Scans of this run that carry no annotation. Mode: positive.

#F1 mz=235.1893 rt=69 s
136.039  14%
137.103  17%
160.070  23%
176.039  22%
189.077  41%
189.879  22%
190.054  15%
191.016  28%
193.088  18%
203.905  19%
206.981  36%
217.105  100%
218.043  16%
219.981  35%

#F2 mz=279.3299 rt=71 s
148.038  11%
149.100  11%
167.033  10%
180.055  100%
181.991  13%
219.007  58%
220.045  28%
223.079  12%
224.933  10%
243.160  19%
252.253  13%
260.216  16%
261.087  31%
263.227  21%

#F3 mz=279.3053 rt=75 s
151.122  11%
157.092  11%
180.032  100%
199.037  17%
216.972  16%
218.967  33%
219.112  15%
220.076  15%
222.989  11%
243.148  15%
245.155  22%
260.137  21%
261.067  21%
262.004  10%

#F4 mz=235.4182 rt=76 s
163.107  27%
173.095  33%
175.126  50%
176.994  29%
189.125  24%
189.909  78%
191.029  77%
193.847  31%
205.988  23%
207.050  100%
217.081  92%
218.013  61%
219.031  26%
220.078  47%

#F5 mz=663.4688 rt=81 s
336.117  8%
495.212  15%
549.232  9%
550.336  6%
551.247  57%
552.281  23%
606.891  5%
607.288  100%
607.931  6%
608.287  38%
609.257  4%
643.861  4%
646.193  5%
647.145  4%

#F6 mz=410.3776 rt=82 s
134.063  6%
162.097  29%
163.090  4%
190.059  55%
191.048  9%
283.160  100%
284.149  15%
288.179  4%
289.103  21%
336.147  6%
337.069  5%
383.021  3%
391.047  3%
393.259  7%

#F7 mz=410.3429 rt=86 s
135.038  4%
162.084  24%
190.047  42%
191.051  9%
283.161  100%
284.136  24%
288.361  5%
289.010  23%
334.161  9%
336.134  11%
365.101  4%
387.651  4%
392.185  6%
393.225  5%

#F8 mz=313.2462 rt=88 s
109.070  26%
121.088  13%
158.022  12%
184.053  14%
195.022  17%
211.040  17%
232.075  24%
239.128  19%
253.164  17%
253.976  17%
257.177  100%
267.180  25%
276.011  24%
294.022  40%

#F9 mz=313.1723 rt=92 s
103.097  96%
109.147  79%
123.091  43%
135.146  49%
185.173  63%
221.237  57%
229.053  64%
232.010  32%
237.147  39%
238.948  33%
257.196  100%
276.189  57%
294.218  71%
300.990  36%

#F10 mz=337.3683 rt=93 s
115.119  6%
142.993  29%
189.026  71%
189.987  9%
203.053  8%
205.059  100%
206.050  14%
220.984  18%
231.094  19%
249.027  32%
267.030  67%
267.980  14%
319.148  6%
321.188  9%

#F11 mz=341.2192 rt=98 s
109.045  34%
110.139  14%
124.909  17%
144.959  13%
282.354  17%
285.056  31%
285.269  28%
295.931  18%
306.973  17%
314.144  15%
321.997  14%
323.135  100%
323.863  14%
336.319  16%

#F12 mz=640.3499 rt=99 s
186.138  13%
196.138  100%
197.202  16%
214.138  63%
215.088  16%
310.043  13%
427.045  14%
427.273  31%
527.233  54%
593.079  16%
602.856  18%
621.943  21%
623.047  14%
640.359  12%

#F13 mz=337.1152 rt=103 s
115.025  9%
143.073  40%
189.020  72%
190.012  18%
205.071  92%
206.097  18%
221.036  17%
231.045  40%
231.951  7%
249.028  32%
267.048  100%
267.909  12%
303.285  6%
318.955  6%

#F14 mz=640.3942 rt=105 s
196.073  100%
214.072  50%
427.262  44%
444.977  12%
473.114  11%
501.897  10%
509.445  13%
514.680  13%
527.292  25%
576.965  21%
591.866  10%
594.944  9%
612.176  10%
616.145  18%

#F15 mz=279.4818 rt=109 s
153.124  16%
161.040  11%
180.045  100%
182.013  20%
187.116  9%
189.085  9%
215.179  10%
219.013  39%
219.987  17%
235.976  11%
260.842  11%
261.231  18%
262.071  11%
263.120  14%

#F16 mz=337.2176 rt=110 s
143.045  28%
189.037  73%
190.035  7%
205.091  100%
206.035  13%
221.078  16%
231.053  29%
239.972  9%
248.979  31%
267.063  79%
268.026  7%
307.013  7%
318.048  6%
319.142  16%

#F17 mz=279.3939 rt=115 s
180.046  100%
182.070  10%
189.052  12%
201.009  24%
211.178  10%
218.989  29%
219.997  22%
230.228  9%
237.084  13%
242.979  10%
249.100  11%
261.084  27%
262.082  10%
263.189  14%

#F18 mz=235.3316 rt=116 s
175.106  30%
176.042  53%
189.927  53%
191.030  95%
191.188  50%
193.069  35%
194.015  39%
199.111  23%
205.997  25%
207.009  100%
208.058  20%
217.020  82%
218.113  41%
220.010  29%

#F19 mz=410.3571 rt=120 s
134.140  13%
157.109  8%
162.086  47%
190.038  74%
191.053  12%
283.151  100%
284.142  35%
289.030  36%
336.079  17%
377.838  7%
388.738  10%
389.708  6%
391.207  9%
393.239  10%

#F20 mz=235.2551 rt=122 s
146.998  18%
165.061  14%
189.164  57%
189.954  48%
191.089  100%
192.993  14%
193.946  13%
204.086  15%
207.002  69%
208.055  13%
216.980  19%
217.205  42%
219.999  47%
220.151  15%

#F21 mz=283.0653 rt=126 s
133.108  100%
134.137  17%
139.111  16%
149.145  16%
177.033  82%
180.020  16%
181.049  15%
195.067  18%
239.052  39%
247.207  60%
248.187  18%
263.169  32%
264.075  31%
265.153  63%

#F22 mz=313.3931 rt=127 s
103.093  27%
109.135  94%
123.059  32%
208.083  44%
212.022  27%
224.069  40%
237.142  29%
257.155  100%
258.323  61%
287.023  27%
294.006  96%
294.787  33%
295.167  81%
296.225  67%

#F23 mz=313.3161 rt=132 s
123.090  71%
144.990  25%
165.165  19%
214.951  50%
224.047  34%
253.092  26%
257.234  42%
269.068  23%
283.996  23%
286.306  21%
293.971  77%
295.089  94%
295.994  21%
297.075  100%

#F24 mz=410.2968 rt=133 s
134.176  7%
162.064  30%
163.134  8%
190.041  65%
191.088  7%
283.147  100%
284.116  16%
288.947  19%
289.169  9%
289.783  6%
290.034  6%
334.117  7%
391.064  6%
393.080  9%

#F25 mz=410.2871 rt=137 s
134.168  11%
162.066  29%
163.082  7%
190.065  43%
191.100  8%
283.115  100%
284.198  18%
289.062  23%
289.944  7%
334.049  8%
335.055  4%
336.119  14%
391.150  5%
393.212  7%

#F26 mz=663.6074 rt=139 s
336.124  3%
495.217  12%
496.246  7%
549.225  7%
551.239  60%
552.280  27%
599.933  5%
606.539  3%
607.253  100%
608.314  38%
609.259  5%
628.042  4%
644.896  4%
646.143  6%

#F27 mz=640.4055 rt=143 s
196.108  100%
214.100  29%
215.097  16%
314.182  18%
343.909  9%
427.115  21%
527.171  25%
564.407  10%
578.011  11%
579.044  10%
594.191  11%
595.795  13%
612.263  29%
629.807  16%

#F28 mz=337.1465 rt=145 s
143.050  17%
189.007  99%
205.084  100%
206.017  14%
221.109  16%
225.974  6%
231.041  30%
232.006  5%
249.003  35%
267.010  89%
268.079  11%
290.020  7%
303.264  7%
318.048  8%

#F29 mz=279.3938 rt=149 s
145.119  12%
149.016  13%
152.871  9%
180.041  100%
181.972  13%
201.008  14%
217.052  12%
219.010  37%
220.021  13%
235.127  12%
259.988  15%
261.042  28%
262.077  16%
263.200  16%

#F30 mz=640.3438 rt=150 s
186.119  21%
196.102  100%
214.144  61%
310.112  23%
427.253  65%
506.281  18%
527.241  54%
527.802  20%
528.182  29%
554.026  20%
594.180  39%
609.913  22%
612.327  30%
622.656  19%

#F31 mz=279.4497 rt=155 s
134.084  9%
148.037  16%
153.001  23%
161.100  8%
180.048  100%
182.075  19%
187.135  8%
201.023  16%
219.060  64%
219.971  12%
233.018  11%
245.193  15%
261.105  20%
263.089  14%

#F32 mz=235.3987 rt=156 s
158.016  34%
163.089  30%
165.009  30%
175.054  32%
189.123  71%
189.930  66%
191.075  72%
193.096  37%
193.941  29%
199.172  56%
207.062  100%
217.056  41%
218.129  30%
220.036  31%

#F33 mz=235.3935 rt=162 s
121.161  14%
132.969  13%
134.116  13%
163.141  29%
175.095  17%
189.227  15%
189.953  100%
191.107  71%
193.060  14%
193.982  26%
199.186  16%
207.011  69%
217.083  36%
220.087  37%

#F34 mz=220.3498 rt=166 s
100.138  3%
119.076  11%
122.115  4%
160.031  4%
161.156  59%
161.837  4%
163.146  13%
175.172  10%
177.039  8%
178.035  7%
195.873  4%
201.131  6%
202.079  100%
203.173  18%

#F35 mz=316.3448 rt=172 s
102.134  100%
103.123  7%
115.059  7%
123.155  28%
133.026  3%
148.991  3%
156.005  3%
163.179  3%
183.969  5%
188.116  3%
199.167  4%
206.053  3%
215.104  3%
299.013  11%

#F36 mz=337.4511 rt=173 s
115.012  5%
143.115  16%
189.006  100%
190.009  5%
205.045  86%
206.073  20%
221.080  10%
231.072  25%
240.942  5%
249.020  12%
267.015  96%
268.018  13%
318.993  8%
320.133  5%

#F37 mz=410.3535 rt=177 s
134.113  7%
162.084  27%
190.025  53%
191.078  7%
283.140  100%
284.128  21%
288.847  10%
289.102  13%
336.104  10%
347.963  6%
365.098  6%
391.158  9%
392.108  7%
393.198  13%

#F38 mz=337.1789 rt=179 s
143.020  25%
189.035  78%
190.018  7%
203.062  8%
205.061  100%
206.036  24%
221.036  10%
231.051  40%
249.033  26%
267.057  67%
267.975  20%
303.115  8%
320.050  8%
321.236  6%

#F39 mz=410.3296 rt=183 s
162.118  37%
190.057  78%
191.038  9%
275.100  5%
283.172  100%
284.178  24%
289.028  28%
334.048  10%
336.104  13%
365.159  7%
388.678  8%
392.968  8%
393.342  5%
398.053  13%

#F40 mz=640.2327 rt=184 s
196.104  100%
214.091  27%
427.052  15%
427.275  16%
524.242  13%
527.198  29%
565.978  13%
593.238  13%
612.248  11%
613.256  11%
621.060  12%
623.258  14%
623.637  13%
633.616  12%

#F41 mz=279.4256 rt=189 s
148.968  15%
153.064  25%
172.957  11%
180.063  100%
182.121  21%
214.981  12%
218.988  25%
220.009  23%
225.059  16%
230.095  12%
234.953  12%
237.014  12%
261.100  23%
263.216  13%

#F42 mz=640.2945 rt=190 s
196.118  100%
214.150  39%
427.206  20%
528.184  24%
577.988  16%
594.725  14%
596.054  16%
600.711  15%
602.985  20%
612.180  17%
617.044  18%
621.977  20%
623.104  18%
640.287  27%

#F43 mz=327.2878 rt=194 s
133.103  100%
134.062  4%
177.044  40%
178.090  2%
195.113  4%
221.086  15%
239.086  11%
265.150  2%
283.164  11%
309.111  5%

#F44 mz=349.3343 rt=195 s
204.961  12%
236.045  16%
237.094  26%
264.948  13%
270.928  11%
283.151  13%
297.931  20%
301.029  100%
302.018  19%
311.994  10%
322.035  15%
330.014  21%
331.112  33%
332.004  17%

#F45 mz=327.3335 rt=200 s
133.111  100%
177.028  24%
195.008  7%
208.869  7%
221.019  7%
236.010  10%
239.087  9%
253.084  7%
271.109  6%
283.079  12%
302.156  6%
308.142  24%
309.038  13%
309.870  9%

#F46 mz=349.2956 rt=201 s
203.181  15%
235.807  23%
265.031  39%
298.006  21%
301.010  100%
302.030  26%
317.048  18%
322.005  58%
324.938  15%
330.040  52%
331.178  24%
332.109  29%
333.126  19%
347.742  15%

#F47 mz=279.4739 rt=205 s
147.149  12%
173.129  14%
180.029  100%
201.042  12%
219.038  87%
219.998  17%
233.149  12%
243.105  22%
248.153  20%
249.009  16%
250.077  12%
255.897  15%
261.113  44%
262.918  12%

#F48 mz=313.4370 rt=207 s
123.124  23%
153.972  14%
197.034  13%
226.084  13%
248.921  11%
255.053  15%
257.159  22%
264.178  11%
277.157  13%
278.234  13%
292.773  11%
295.188  100%
296.109  41%
300.044  11%

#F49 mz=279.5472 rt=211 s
121.040  13%
180.014  100%
182.078  20%
189.054  13%
200.996  17%
205.178  14%
217.031  13%
219.067  37%
219.980  16%
243.040  12%
259.975  15%
261.058  49%
262.075  22%
263.138  19%

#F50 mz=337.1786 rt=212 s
143.042  28%
189.016  92%
191.134  7%
203.050  6%
205.094  100%
221.123  19%
231.041  30%
232.084  6%
249.022  24%
266.266  7%
267.059  89%
267.990  16%
319.137  8%
320.110  15%

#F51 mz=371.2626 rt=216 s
133.096  100%
134.083  6%
175.076  3%
177.094  77%
178.140  4%
221.056  14%
239.062  7%
265.129  10%
283.127  28%
284.214  3%
307.085  5%
309.080  3%
327.138  27%
353.151  8%

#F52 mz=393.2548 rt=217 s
149.006  61%
268.115  52%
279.114  46%
331.038  44%
337.147  33%
345.919  42%
349.099  100%
350.201  37%
369.777  41%
370.697  38%
372.965  35%
374.210  59%
374.985  34%
377.209  60%

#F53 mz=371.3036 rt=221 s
133.078  100%
145.174  19%
177.078  86%
236.001  36%
283.140  48%
307.092  42%
327.086  26%
351.865  18%
352.114  13%
353.020  31%
353.207  13%
354.126  34%
355.190  16%
363.803  13%

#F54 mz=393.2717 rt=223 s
268.052  72%
269.176  80%
309.102  33%
318.116  27%
328.961  34%
335.027  28%
350.065  30%
364.071  32%
370.962  29%
371.283  42%
372.140  33%
374.069  66%
375.053  85%
376.174  100%

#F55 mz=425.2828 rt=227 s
138.034  9%
170.021  5%
238.101  11%
291.074  5%
310.083  5%
349.974  5%
362.114  5%
367.116  7%
381.076  5%
405.899  5%
406.220  5%
407.177  100%
408.161  24%
409.181  6%

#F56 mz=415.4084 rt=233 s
133.103  100%
134.154  9%
174.975  5%
177.047  73%
221.100  35%
222.109  6%
239.190  11%
283.113  12%
309.105  10%
317.012  6%
327.158  48%
371.125  25%
372.154  8%
397.171  9%

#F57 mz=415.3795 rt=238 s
133.111  100%
177.087  50%
221.074  38%
223.076  15%
283.118  16%
309.078  15%
324.004  13%
327.156  39%
371.119  32%
371.279  12%
396.067  22%
397.170  29%
399.012  13%
403.826  15%

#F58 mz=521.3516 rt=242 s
250.086  7%
393.155  9%
408.036  6%
448.808  6%
449.046  12%
450.133  8%
459.253  8%
460.096  8%
462.093  7%
490.169  14%
502.166  9%
503.196  100%
504.225  33%
505.137  14%

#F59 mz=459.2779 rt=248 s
133.106  62%
177.096  100%
221.154  33%
338.092  32%
371.134  37%
396.078  24%
415.141  41%
423.166  27%
440.058  42%
440.267  23%
440.789  20%
441.167  74%
442.026  24%
443.026  21%

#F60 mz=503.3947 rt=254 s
177.048  100%
178.046  9%
221.107  30%
265.063  20%
283.187  10%
309.060  12%
327.054  9%
353.108  19%
371.164  36%
397.056  17%
415.216  64%
416.213  13%
459.218  62%
485.132  15%

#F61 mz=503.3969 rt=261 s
177.127  50%
221.096  35%
355.026  41%
383.984  100%
386.010  56%
402.044  47%
415.143  43%
459.159  29%
470.108  85%
472.113  43%
473.145  32%
484.044  42%
485.222  51%
487.106  34%

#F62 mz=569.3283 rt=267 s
255.997  19%
334.017  27%
469.074  29%
499.085  23%
505.141  40%
506.095  30%
517.096  25%
525.244  23%
534.138  26%
538.080  23%
550.100  81%
551.128  100%
552.141  53%
553.072  31%

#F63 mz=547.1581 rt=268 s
177.093  33%
235.043  31%
411.075  21%
441.205  20%
446.072  100%
447.030  37%
448.095  37%
459.168  24%
465.963  24%
486.169  22%
503.201  36%
527.195  34%
529.161  54%
530.077  26%

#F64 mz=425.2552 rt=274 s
138.085  5%
170.092  9%
238.075  7%
256.147  11%
265.107  5%
290.027  3%
291.066  3%
338.003  3%
363.162  3%
389.194  9%
391.116  3%
406.281  4%
407.197  100%
408.161  22%

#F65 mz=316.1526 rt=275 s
138.111  7%
164.079  8%
165.038  13%
182.054  100%
183.064  4%
215.040  3%
236.170  30%
237.086  3%
279.755  5%
280.018  8%
281.023  3%
296.130  4%
297.106  3%
298.141  4%

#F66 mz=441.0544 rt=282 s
264.125  14%
288.037  44%
296.055  14%
305.076  14%
307.079  17%
387.114  18%
403.166  17%
405.157  54%
406.170  18%
421.203  19%
422.167  16%
423.176  71%
424.155  100%
425.181  33%

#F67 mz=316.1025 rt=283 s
180.052  26%
182.101  9%
198.001  2%
237.104  5%
250.051  8%
279.188  4%
280.074  100%
281.101  8%
296.103  19%
297.100  6%
298.067  34%
299.089  4%

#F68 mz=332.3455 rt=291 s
120.089  5%
148.061  4%
180.050  100%
181.049  10%
196.043  11%
198.048  6%
214.085  26%
215.066  3%
266.076  4%
296.121  74%
297.124  15%
313.247  4%
314.027  27%
315.099  5%

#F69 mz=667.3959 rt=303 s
306.042  4%
336.073  100%
337.098  14%
354.114  27%
355.097  4%

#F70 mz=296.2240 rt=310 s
125.098  11%
154.048  100%
170.069  7%
172.033  17%
184.034  86%
208.134  9%
211.913  9%
246.100  13%
247.094  16%
252.092  7%
254.094  8%
260.079  7%
277.094  16%
278.068  23%

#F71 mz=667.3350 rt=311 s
308.079  20%
334.071  5%
336.087  100%
337.122  14%
338.137  14%
352.111  15%
354.086  26%
355.105  10%
382.100  65%
383.118  8%
539.035  7%
586.053  6%
605.012  5%
650.088  4%

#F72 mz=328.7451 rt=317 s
114.117  47%
124.066  41%
137.160  14%
153.090  15%
154.052  25%
180.023  38%
182.071  16%
198.144  16%
228.072  21%
280.059  100%
281.146  19%
309.117  19%
310.125  42%
311.121  15%

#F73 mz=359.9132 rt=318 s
146.118  5%
170.001  5%
185.981  15%
208.047  5%
226.021  22%
239.976  6%
242.022  7%
314.042  100%
315.026  17%
323.145  8%
323.803  5%
340.091  42%
341.137  10%
342.107  51%

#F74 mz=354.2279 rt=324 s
150.957  100%
165.977  16%
178.932  46%
193.961  97%
195.020  14%
220.928  11%
261.055  9%
295.180  10%
304.053  14%
322.053  17%
323.077  11%
324.036  11%
335.122  11%
336.139  12%

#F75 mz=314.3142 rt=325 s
150.039  3%
167.021  10%
182.037  24%
185.055  5%
198.079  4%
207.080  3%
214.043  100%
215.047  7%
215.983  2%
267.104  12%
282.123  18%
283.060  2%
296.090  54%
297.127  9%

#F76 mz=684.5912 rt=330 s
338.120  100%
354.089  51%
370.081  83%
378.938  28%
410.962  91%
411.994  50%
427.991  38%
437.991  55%
506.930  30%
521.997  35%
539.023  50%
566.077  33%
635.057  29%
666.100  36%

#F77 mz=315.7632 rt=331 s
151.029  8%
180.053  30%
182.070  8%
198.068  41%
199.049  4%
214.070  14%
248.132  4%
269.067  90%
270.145  6%
280.083  9%
296.001  10%
297.145  7%
298.059  100%
299.059  14%

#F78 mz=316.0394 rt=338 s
151.033  8%
169.055  14%
214.012  27%
216.039  25%
239.072  15%
241.132  7%
267.043  100%
268.084  25%
269.088  7%
286.107  38%
287.107  6%
296.086  55%
297.111  9%
298.000  6%

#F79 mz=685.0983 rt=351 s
338.123  7%
354.120  100%
368.159  19%
378.977  7%
410.958  16%
427.935  11%
589.110  15%
591.101  6%
622.126  6%
651.065  12%
652.027  19%
653.110  9%
654.016  8%
665.104  6%

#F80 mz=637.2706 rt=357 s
304.992  9%
307.200  6%
354.091  95%
355.090  17%
364.021  7%
438.990  12%
490.984  36%
492.024  10%
502.130  6%
508.991  100%
510.009  23%
520.035  9%
618.130  10%
619.038  19%

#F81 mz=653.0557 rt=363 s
320.106  26%
338.108  100%
354.133  40%
368.127  66%
382.111  16%
523.004  38%
523.956  16%
525.016  18%
619.191  16%
620.084  15%
633.146  30%
634.212  25%
635.116  45%
636.173  31%

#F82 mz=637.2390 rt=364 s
221.027  41%
308.173  26%
320.128  61%
338.117  33%
352.101  37%
368.135  50%
491.022  34%
507.096  100%
508.974  70%
617.195  56%
618.172  46%
619.060  75%
620.161  59%
635.251  37%

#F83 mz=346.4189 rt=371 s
166.062  4%
196.061  11%
210.055  3%
228.092  18%
233.091  7%
280.129  7%
296.136  40%
297.093  4%
314.105  100%
314.744  5%
315.093  18%
327.240  3%
328.122  88%
329.125  15%

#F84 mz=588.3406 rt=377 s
306.043  11%
331.905  56%
332.917  100%
333.927  10%
344.038  4%
370.949  3%
443.034  14%
444.087  3%
459.993  12%
461.024  39%
462.046  13%
463.148  4%
473.061  4%
571.160  5%

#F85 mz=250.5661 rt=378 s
124.139  4%
138.052  23%
139.031  3%
150.032  100%
151.037  7%
152.078  19%
166.023  4%
191.107  4%
215.021  13%
220.938  4%
222.129  6%
232.105  19%
232.995  12%
241.228  5%

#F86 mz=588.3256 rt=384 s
318.133  25%
331.937  22%
436.195  17%
443.040  16%
461.049  31%
474.997  50%
490.191  24%
542.140  19%
543.177  18%
553.216  28%
569.273  100%
570.205  93%
571.129  68%
572.134  26%

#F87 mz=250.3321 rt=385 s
138.048  51%
150.042  99%
151.130  15%
152.082  18%
185.099  11%
187.165  10%
204.981  14%
209.105  19%
210.146  11%
214.961  17%
221.087  24%
231.068  32%
232.054  86%
233.040  100%

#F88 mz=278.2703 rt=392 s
131.052  14%
159.079  18%
168.080  15%
172.092  17%
177.106  21%
190.118  23%
200.090  26%
204.066  50%
205.119  22%
218.072  23%
228.041  54%
229.111  18%
246.052  68%
247.056  100%

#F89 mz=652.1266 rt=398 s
322.103  17%
323.983  24%
334.960  15%
336.063  15%
352.095  16%
353.029  25%
364.943  12%
367.910  18%
384.019  23%
395.971  100%
396.904  26%
524.021  21%
524.937  52%
621.166  12%

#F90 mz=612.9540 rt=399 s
250.113  15%
268.131  24%
280.125  14%
298.147  8%
310.136  19%
328.148  100%
329.147  9%
459.183  7%
477.115  5%
495.138  12%
577.141  7%
593.152  7%
595.215  21%
596.181  5%

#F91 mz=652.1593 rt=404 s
350.161  100%
351.129  89%
352.183  54%
353.157  32%
384.083  36%
494.062  60%
533.073  41%
589.155  60%
619.109  36%
620.177  56%
621.198  31%
632.219  45%
633.167  95%
635.143  79%

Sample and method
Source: Fungi
Acquired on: amaZon X
Preparation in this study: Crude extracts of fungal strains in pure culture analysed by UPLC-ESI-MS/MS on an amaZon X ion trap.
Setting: root endosphere isolate
Material: crude extract of pure fungal culture
Method: UPLC-ESI-MS/MS, amaZon X
Study: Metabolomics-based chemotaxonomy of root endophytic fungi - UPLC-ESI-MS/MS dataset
